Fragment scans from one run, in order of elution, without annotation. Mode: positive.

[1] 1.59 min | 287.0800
m/z = 146.1180; 177.0496; 189.0828; 205.0598; 213.1220; 224.7637; 227.0988; 242.2327; 245.2285; 255.2173; 259.1874; 269.1526; 270.2691; 278.7563
Int. = 31; 999; 95; 55; 37; 55; 159; 43; 61; 37; 33; 277; 201; 53

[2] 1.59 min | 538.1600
m/z = 134.1293; 147.0652; 149.0438; 150.0434; 151.0408; 167.0542; 221.0838; 223.0625; 225.0589; 239.0949; 241.0891; 274.7214; 281.0492; 282.0491; 283.0465; 299.0599; 300.0602; 301.0569; 328.9582; 343.0148; 344.9745; 345.9717; 346.9720; 359.0278; 361.0226; 415.0327; 416.0329; 417.0320
Int. = 40; 52; 834; 66; 249; 209; 130; 92; 73; 64; 51; 40; 612; 308; 717; 877; 402; 999; 50; 177; 125; 95; 257; 84; 195; 119; 142; 776

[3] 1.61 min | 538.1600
m/z = 281.0254; 281.9610; 283.0936; 504.1806; 505.1644; 521.0837; 521.7120
Int. = 75; 41; 117; 22; 443; 999; 50

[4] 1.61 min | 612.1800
m/z = 149.0440; 151.0398; 167.0542; 221.0830; 222.0853; 223.0777; 239.0938; 241.0888; 266.9951; 268.9998; 281.0490; 282.0510; 283.0470; 285.0077; 286.0089; 287.0052; 299.0599; 300.0598; 301.0580; 344.9759; 355.0675; 356.0684; 357.0649; 375.0635; 402.9779; 417.0290; 420.9896; 573.8285
Int. = 206; 47; 35; 276; 58; 166; 118; 54; 40; 35; 154; 54; 93; 215; 99; 218; 142; 69; 129; 49; 614; 329; 999; 32; 125; 74; 50; 38

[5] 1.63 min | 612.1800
m/z = 223.1040; 281.0042; 282.0504; 283.0744; 355.0604; 356.0174; 357.0281; 357.7543; 371.1048; 372.2003; 373.1782; 419.2093; 491.2075; 548.5251; 579.1389; 594.4474; 595.2421
Int. = 35; 38; 44; 29; 489; 333; 999; 24; 32; 28; 55; 25; 20; 20; 117; 35; 57

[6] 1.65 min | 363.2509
m/z = 99.0763; 148.9860; 205.0878; 239.0747; 247.0905; 265.1537; 280.9406; 299.0682; 303.2289; 304.0252; 305.0975; 321.9388; 335.3389; 345.1510; 346.2257
Int. = 296; 286; 31; 30; 999; 296; 23; 23; 22; 20; 23; 64; 35; 341; 49

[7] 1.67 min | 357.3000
m/z = 113.1197; 115.0446; 133.0057; 169.2208; 219.2174; 223.1779; 227.1771; 245.1746; 269.1198; 279.1370; 285.8594; 296.9970; 299.2216; 301.2499; 310.1003; 312.2924; 314.9548; 315.9057; 316.9247; 329.2633; 339.1134; 340.2244; 341.2336
Int. = 217; 668; 260; 23; 22; 29; 167; 999; 26; 34; 25; 51; 62; 39; 47; 128; 36; 393; 79; 37; 215; 102; 24

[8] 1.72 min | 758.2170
m/z = 98.9252; 149.0441; 167.0543; 218.1254; 221.0827; 225.0412; 239.0939; 239.1651; 281.0495; 285.0070; 299.0598; 302.1056; 326.9644; 336.2497; 341.0161; 344.9748; 355.0678; 359.0264; 399.6914; 415.0346; 429.0880; 518.7451; 589.9360; 657.1317
Int. = 53; 740; 157; 55; 428; 286; 223; 65; 731; 162; 999; 61; 96; 64; 387; 168; 428; 687; 59; 516; 192; 61; 73; 66

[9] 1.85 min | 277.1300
m/z = 91.0387; 121.1617; 127.1263; 135.1741; 137.1298; 149.1165; 153.1169; 187.2373; 194.1198; 201.0733; 203.1015; 217.7505; 219.1454; 221.2555; 229.1049; 229.9399; 231.1069; 232.9303; 235.0355; 235.9219; 236.9274; 249.9449; 252.0390; 259.1764; 260.1873
Int. = 27; 43; 38; 55; 44; 33; 22; 29; 54; 50; 999; 62; 20; 81; 30; 41; 369; 108; 77; 99; 155; 30; 23; 672; 44

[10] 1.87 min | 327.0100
m/z = 98.9836; 174.9910; 250.9994
Int. = 999; 345; 33

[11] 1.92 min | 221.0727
m/z = 97.9752; 123.1108; 137.1046; 145.0857; 151.0906; 160.9882; 162.0795; 164.0840; 165.2166; 175.8008; 178.1771; 179.1382; 180.0125; 181.2017; 182.1546; 185.2044; 188.2102; 193.0953; 195.0761; 203.1715; 204.1112; 206.2105
Int. = 58; 69; 90; 116; 167; 344; 110; 107; 66; 327; 198; 197; 248; 126; 63; 62; 94; 203; 81; 999; 398; 110

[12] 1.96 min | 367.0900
m/z = 233.2249; 237.2113; 283.8436; 284.9539; 301.1867; 307.3600; 309.0170; 309.9265; 331.2847; 340.1568; 349.3238; 350.2117; 350.8779
Int. = 42; 23; 21; 44; 30; 44; 999; 53; 36; 404; 139; 47; 22

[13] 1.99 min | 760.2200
m/z = 184.1454; 267.2567; 269.0015; 281.0818; 281.9917; 283.0577; 341.1216; 343.1071; 355.1859; 356.1396; 357.0533; 370.8639; 415.0821; 417.0689; 429.0703; 430.1035; 431.1887; 446.1176; 503.1049; 504.2618; 505.1902; 575.6161; 576.2582; 679.3171; 715.4265; 728.7300; 742.1235; 743.3599
Int. = 70; 87; 54; 999; 287; 427; 195; 166; 98; 136; 153; 82; 69; 150; 415; 136; 604; 47; 364; 239; 990; 308; 64; 90; 48; 65; 68; 156

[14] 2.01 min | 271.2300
m/z = 136.9097; 153.1194; 155.0127; 163.1439; 167.1838; 169.1025; 194.1966; 197.1227; 198.8600; 200.0198; 201.2360; 211.1407; 213.0889; 217.1151; 225.1053; 226.2165; 228.9684; 229.7675; 231.2069; 236.2774; 243.1885; 253.2125; 254.1924
Int. = 31; 62; 20; 40; 54; 54; 38; 37; 31; 23; 34; 183; 66; 83; 78; 84; 206; 84; 60; 76; 42; 999; 459

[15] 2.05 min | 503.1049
m/z = 196.1791; 221.0746; 239.0655; 281.0281; 281.8945; 294.1523; 299.1517; 340.2292; 341.0453; 362.3706; 373.1760; 415.0440; 415.6792; 419.0466; 421.3950; 422.3144; 440.4055; 443.0828; 445.3258; 452.2598; 457.7184; 458.3965; 461.0759; 467.0621; 467.7668; 473.5116; 485.1559; 486.0121
Int. = 46; 156; 110; 999; 47; 70; 34; 33; 96; 38; 46; 483; 46; 71; 155; 61; 107; 125; 60; 40; 188; 87; 69; 68; 43; 34; 259; 121

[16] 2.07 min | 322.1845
m/z = 171.1367; 211.0251; 246.2578; 259.2680; 273.9154; 276.2987; 277.1527; 278.0922; 281.0099; 287.1711; 303.6904; 304.3492; 305.0722
Int. = 30; 22; 22; 29; 22; 70; 999; 133; 61; 39; 66; 173; 23

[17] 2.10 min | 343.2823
m/z = 101.0905; 119.0698; 125.0893; 169.0587; 177.0928; 198.1436; 212.0257; 213.2430; 217.0071; 225.2629; 231.1490; 240.2344; 243.0771; 245.1588; 247.1253; 255.1953; 281.0112; 281.9785; 287.0922; 298.2213; 301.8666; 303.1764; 307.0969; 313.1430; 320.8894; 325.3145; 326.2902; 327.0649
Int. = 58; 287; 113; 83; 81; 102; 84; 94; 57; 82; 572; 451; 515; 93; 82; 76; 145; 163; 70; 599; 106; 85; 143; 98; 61; 999; 202; 152

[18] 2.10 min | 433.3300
m/z = 98.9836; 107.0499; 149.0216; 208.9515; 210.9487; 212.9458; 256.8006; 301.1596; 320.9148; 322.9172; 342.2933; 346.9579; 417.7594
Int. = 999; 23; 41; 208; 215; 25; 21; 25; 44; 34; 23; 21; 24

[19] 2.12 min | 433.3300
m/z = 85.1193; 99.0559; 127.1192; 141.0983; 208.9790; 210.9286; 275.0868; 289.2416; 293.2679; 307.1864; 318.9925; 319.9381; 320.9058; 322.0530; 322.9037; 323.9771; 370.0722; 373.9691; 375.3350; 377.2964; 387.4043; 388.4134; 403.6621; 405.4257; 415.2735; 416.3635; 417.2187; 424.2816
Int. = 58; 38; 149; 187; 49; 183; 184; 150; 71; 50; 103; 28; 999; 57; 660; 111; 28; 30; 28; 40; 35; 135; 42; 46; 225; 123; 33; 32

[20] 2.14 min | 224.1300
m/z = 95.0687; 114.0933; 115.0087; 121.0929; 125.1617; 139.0460; 156.1115; 159.8287; 161.0073; 164.0536; 165.1817; 168.1033; 176.9813; 178.1108; 179.1347; 188.2313; 194.0665; 206.1113; 207.1783; 208.1013
Int. = 66; 98; 79; 71; 245; 71; 71; 82; 121; 53; 220; 272; 140; 688; 275; 58; 480; 999; 522; 192

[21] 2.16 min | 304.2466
m/z = 89.0696; 176.1768; 183.1250; 198.2514; 199.1730; 215.1233; 229.0434; 230.2272; 232.2201; 233.0476; 241.2315; 244.0355; 246.8519; 248.7426; 256.3167; 258.9002; 262.7171; 268.1923; 269.1562; 286.1204; 287.1957; 296.3045
Int. = 23; 34; 75; 24; 62; 43; 50; 69; 35; 43; 210; 72; 42; 35; 49; 280; 171; 29; 135; 457; 999; 27

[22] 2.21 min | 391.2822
m/z = 113.0613; 148.9804; 167.0121; 260.9999; 279.1049; 373.3148
Int. = 342; 999; 190; 257; 959; 37

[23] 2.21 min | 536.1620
m/z = 147.0645; 149.0440; 167.0544; 221.0830; 223.0622; 225.0416; 239.0934; 281.0496; 299.0602; 326.9637; 341.0162; 344.9743; 355.0688; 359.0263; 415.0344; 503.1036
Int. = 46; 558; 126; 125; 103; 40; 58; 737; 999; 64; 94; 217; 23; 146; 458; 21

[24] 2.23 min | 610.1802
m/z = 149.0440; 167.0546; 221.0829; 225.0413; 239.0933; 266.9972; 268.9761; 281.0497; 285.0081; 299.0602; 344.9754; 355.0679; 400.9825; 415.0346; 418.9927; 489.0516
Int. = 173; 36; 266; 21; 128; 58; 21; 127; 270; 204; 55; 999; 101; 85; 53; 24

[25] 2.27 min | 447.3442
m/z = 85.0786; 141.0687; 149.1235; 261.3250; 287.2537; 289.0818; 307.1731; 317.2747; 343.0440; 366.1703; 385.0022; 401.2289; 402.3434; 429.4987; 431.1098; 431.9392
Int. = 139; 653; 68; 30; 27; 999; 390; 27; 55; 21; 21; 21; 43; 69; 527; 26

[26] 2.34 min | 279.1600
m/z = 121.0986; 149.0223; 160.1913; 195.9302; 261.2172
Int. = 98; 999; 82; 119; 179

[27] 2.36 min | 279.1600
m/z = 141.1717; 148.9707; 167.0191; 205.0466; 221.1034; 222.9360; 232.9655; 237.0077; 237.9904; 243.2102; 261.1650
Int. = 30; 231; 32; 999; 24; 24; 41; 42; 68; 63; 275

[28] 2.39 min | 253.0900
m/z = 109.1089; 125.1079; 135.1012; 137.1480; 139.0997; 147.0256; 151.1809; 155.1028; 159.1084; 165.1738; 171.0963; 175.1633; 177.0751; 179.1877; 193.2016; 195.1014; 197.1172; 207.2663; 209.1906; 211.1592; 217.2310; 221.1743; 225.2492; 235.1892; 236.0870
Int. = 28; 47; 22; 92; 22; 21; 61; 30; 22; 37; 28; 77; 59; 49; 37; 207; 37; 203; 32; 158; 247; 34; 24; 999; 156

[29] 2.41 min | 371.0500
m/z = 101.0593; 111.0434; 116.9674; 118.9829; 129.0540; 159.0141; 192.8964; 195.0347; 252.9532; 268.9484; 310.9949; 329.0058; 353.0427; 371.0527
Int. = 21; 49; 140; 20; 59; 21; 22; 999; 25; 75; 103; 96; 44; 56

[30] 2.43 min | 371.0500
m/z = 111.0971; 128.9813; 146.9954; 195.0385; 241.1791; 259.1368; 268.3073; 271.1341; 295.0370; 311.1574; 315.2827; 326.3416; 329.0066; 353.2142; 354.3590; 355.1099
Int. = 50; 244; 290; 122; 281; 999; 73; 38; 44; 44; 22; 27; 427; 174; 57; 311

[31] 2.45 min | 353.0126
m/z = 85.1062; 98.9921; 115.1440; 137.1771; 138.1136; 151.1066; 153.1948; 163.1173; 165.1412; 181.8049; 207.1411; 217.1882; 239.2042; 253.1878; 287.3285; 288.3066; 289.2896; 290.1887; 293.3385; 297.2726; 307.2929; 307.9746; 311.8101; 317.3493; 323.9564; 335.0696; 335.7843; 338.3732
Int. = 34; 75; 45; 130; 69; 71; 34; 34; 79; 30; 134; 37; 64; 79; 48; 79; 67; 127; 127; 42; 195; 146; 115; 340; 30; 999; 128; 44

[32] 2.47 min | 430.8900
m/z = 209.0291; 210.8867; 226.1340; 271.1290; 318.9501; 320.9331; 325.3248; 332.2604; 341.0506; 342.0864; 343.1411; 349.2343; 367.3603; 368.2983; 385.1703; 386.2678; 387.1295; 389.6819; 394.9504; 396.2267; 412.4691; 413.1327; 414.2738; 415.0818
Int. = 75; 112; 25; 25; 776; 999; 20; 23; 164; 364; 385; 53; 159; 76; 249; 141; 39; 24; 55; 24; 145; 132; 53; 31

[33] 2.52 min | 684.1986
m/z = 105.0146; 116.0161; 141.9388; 149.0440; 167.0538; 221.0826; 223.0611; 225.0415; 229.2628; 229.9387; 239.0934; 265.1587; 281.0498; 285.0074; 299.0604; 341.0157; 355.0675; 359.0266; 400.9821; 415.0344; 418.9977; 424.9997; 429.0856; 475.0004; 510.1789
Int. = 23; 21; 20; 307; 45; 395; 68; 304; 22; 22; 166; 23; 111; 236; 139; 658; 590; 999; 102; 41; 57; 22; 361; 51; 24

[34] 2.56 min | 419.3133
m/z = 127.0854; 141.1768; 149.1025; 154.0891; 203.1789; 247.1577; 275.1162; 289.1393; 293.2039; 321.0921; 338.9406; 356.2609; 361.0288; 373.2469; 374.2302; 375.1538; 377.0341; 383.3868; 401.2111; 402.2112
Int. = 657; 22; 123; 26; 26; 20; 999; 24; 271; 51; 24; 41; 25; 27; 74; 44; 46; 27; 136; 40

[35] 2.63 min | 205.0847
m/z = 84.9793; 121.0357; 125.0695; 143.0820; 145.0309; 146.1566; 146.9308; 149.0202; 151.0658; 159.1477; 161.1679; 162.1858; 163.1241; 163.9630; 173.1408; 174.0708; 175.0144; 177.1537; 187.1111
Int. = 75; 27; 66; 86; 136; 57; 28; 193; 36; 35; 53; 75; 311; 999; 55; 42; 186; 24; 142

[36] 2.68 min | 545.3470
m/z = 243.1006; 345.2096; 373.2482; 374.2007; 390.3582; 402.3843; 403.0750; 411.3802; 420.4792; 424.3336; 447.4777; 463.7873; 464.4543; 481.4029; 482.3116; 485.2629; 486.3347; 488.2142; 489.1869; 500.1504; 502.5184; 503.4309; 510.3278; 513.2307; 522.4702; 526.3274; 527.3161; 528.1855
Int. = 96; 87; 142; 112; 98; 88; 106; 141; 185; 116; 106; 115; 448; 290; 169; 123; 90; 130; 470; 767; 180; 135; 184; 132; 119; 161; 999; 241

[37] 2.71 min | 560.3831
m/z = 131.0363; 247.2107; 319.1079; 375.1701; 431.2323; 475.1263; 487.2899; 500.7539; 502.3013; 504.2927
Int. = 50; 65; 67; 999; 684; 57; 95; 68; 89; 61

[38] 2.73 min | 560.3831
m/z = 171.0836; 253.1909; 361.2447; 387.2718; 390.3517; 403.1872; 420.0117; 431.2342; 432.0574; 435.4252; 446.3745; 461.3372; 478.0926; 479.2602; 487.2573; 488.3326; 497.4379; 500.4344; 502.3974; 504.3747; 515.2664; 516.4039; 518.3578; 524.1152; 525.3723; 528.3418; 542.3106; 543.2786
Int. = 27; 21; 37; 27; 22; 24; 24; 145; 26; 31; 33; 21; 22; 64; 999; 30; 126; 101; 94; 75; 243; 59; 77; 22; 35; 32; 367; 199

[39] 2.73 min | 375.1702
m/z = 263.0457; 264.0491; 319.1082; 320.1117; 375.1705
Int. = 999; 59; 901; 75; 235

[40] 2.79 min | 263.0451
m/z = 123.0787; 134.9370; 139.0345; 147.0680; 151.1557; 163.2019; 164.8740; 167.1573; 175.1336; 187.0934; 191.1059; 199.0807; 205.1418; 207.2467; 217.2585; 221.1579; 227.0578; 234.2260; 245.1716; 246.0459
Int. = 57; 79; 62; 67; 65; 31; 82; 53; 66; 101; 133; 210; 222; 113; 88; 35; 28; 116; 999; 201

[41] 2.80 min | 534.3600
m/z = 97.9394; 129.0352; 139.9894; 155.2031; 189.2442; 225.9329; 232.8153; 263.0425; 312.7476; 319.0954; 321.1152; 374.2114; 375.1666; 376.1730; 377.1759; 421.8971; 431.2226; 432.2353; 433.2383; 483.4039; 489.3013; 521.6594; 532.3474; 534.3574
Int. = 31; 29; 33; 34; 32; 34; 32; 101; 32; 53; 42; 28; 188; 704; 821; 31; 151; 387; 999; 30; 377; 34; 54; 105

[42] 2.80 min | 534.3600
m/z = 431.2979; 432.2608; 433.2470; 487.3561; 488.3556; 489.2772; 490.0103
Int. = 26; 143; 174; 34; 458; 999; 42

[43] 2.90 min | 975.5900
m/z = 263.0292; 264.0261; 319.0655; 320.1533; 375.1387; 376.1613; 377.2583; 405.3899; 431.2644; 432.3501; 433.3010; 487.3060; 488.3213; 489.3708; 873.6143; 919.5615; 957.5621
Int. = 43; 27; 93; 56; 404; 531; 193; 35; 299; 308; 249; 568; 999; 558; 22; 32; 50

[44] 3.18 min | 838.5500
m/z = 337.3516; 478.8363; 520.1676; 523.4739; 537.5439; 539.6194; 551.6348; 565.6020; 566.7227; 567.6294; 579.5696; 651.6652; 652.7347; 653.6162; 654.6237; 666.5789; 793.2344; 803.4489; 819.8943; 820.6982; 821.6512
Int. = 20; 28; 23; 26; 66; 49; 93; 140; 28; 30; 47; 26; 62; 999; 25; 20; 28; 73; 42; 184; 95

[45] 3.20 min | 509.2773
m/z = 207.8032; 291.3103; 321.2426; 335.2943; 337.2627; 349.2382; 387.2135; 396.3535; 419.3840; 421.3627; 448.6731; 449.3035; 453.2581; 454.1942; 455.1662; 464.3881; 466.3517; 473.3281; 477.2539; 488.9034; 490.4315; 491.3647; 492.3542; 497.4356; 500.1359; 500.7738; 501.3917; 503.2346
Int. = 52; 54; 51; 54; 80; 50; 97; 42; 56; 85; 46; 136; 840; 141; 40; 69; 68; 159; 67; 74; 84; 999; 175; 208; 58; 141; 114; 193

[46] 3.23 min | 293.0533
m/z = 196.9940; 215.0192; 229.1238; 242.9449; 257.2100; 260.9952; 274.1317; 275.0465
Int. = 381; 999; 22; 164; 20; 995; 23; 704

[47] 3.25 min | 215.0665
m/z = 71.0954; 83.0748; 97.0071; 101.0730; 119.0578; 137.0659; 165.0229; 172.1269; 183.0569; 185.0745; 197.0363
Int. = 45; 165; 94; 221; 999; 30; 123; 26; 62; 34; 58

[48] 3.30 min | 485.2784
m/z = 104.9669; 104.9916; 128.9533; 186.9939; 187.0403; 212.8433; 239.0001; 347.3453; 377.7666; 377.8099; 461.2463; 485.2777
Int. = 26; 210; 72; 137; 34; 27; 34; 27; 26; 27; 32; 999

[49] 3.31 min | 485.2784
m/z = 239.0706; 253.2795; 269.1470; 295.1924; 320.9793; 337.0109; 347.3088; 351.0618; 353.3330; 355.3155; 365.3412; 383.2489; 385.3766; 403.0044; 409.1405; 417.1609; 423.4435; 425.1220; 425.9307; 427.2586; 429.3073; 440.9985; 447.2550; 453.2444; 456.1125; 467.2822; 468.4976; 476.7047
Int. = 50; 67; 89; 51; 101; 247; 61; 47; 147; 47; 68; 62; 72; 999; 68; 121; 62; 195; 85; 124; 46; 95; 63; 159; 46; 132; 101; 162

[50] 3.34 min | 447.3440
m/z = 99.0999; 141.1063; 148.9789; 265.1296; 269.0535; 289.2376; 297.0601; 298.9598; 301.0405; 307.1932; 311.2966; 325.0575; 329.2663; 343.0816; 344.9213; 364.8876; 365.9784; 381.0382; 387.2596; 389.0728; 402.9603; 415.2671; 416.9209; 425.2784; 429.1716; 430.1853; 431.1516; 439.3465
Int. = 190; 652; 86; 31; 71; 999; 31; 90; 46; 397; 43; 32; 36; 27; 31; 866; 53; 57; 52; 31; 66; 93; 31; 30; 266; 196; 761; 81

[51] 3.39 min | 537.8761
m/z = 147.0644; 149.0440; 150.0432; 151.0408; 167.0543; 221.0836; 223.0645; 225.0564; 281.0494; 282.0501; 283.0462; 299.0599; 300.0600; 301.0572; 322.9132; 341.0168; 343.0136; 344.9753; 345.9736; 346.9727; 360.0256; 360.8363; 361.0235; 415.0381; 416.0340; 417.0326; 419.8495; 478.8621
Int. = 64; 999; 107; 195; 170; 166; 98; 74; 724; 436; 673; 929; 521; 887; 106; 82; 156; 122; 107; 211; 73; 65; 206; 82; 191; 687; 242; 259

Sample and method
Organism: Mus musculus
Instrument: LTQ Orbitrap Velos
Study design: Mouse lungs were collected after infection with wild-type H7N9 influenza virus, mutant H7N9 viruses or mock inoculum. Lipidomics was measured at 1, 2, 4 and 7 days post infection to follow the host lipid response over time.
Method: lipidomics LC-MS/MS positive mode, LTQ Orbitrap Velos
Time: 1 days
Material: lung
Title: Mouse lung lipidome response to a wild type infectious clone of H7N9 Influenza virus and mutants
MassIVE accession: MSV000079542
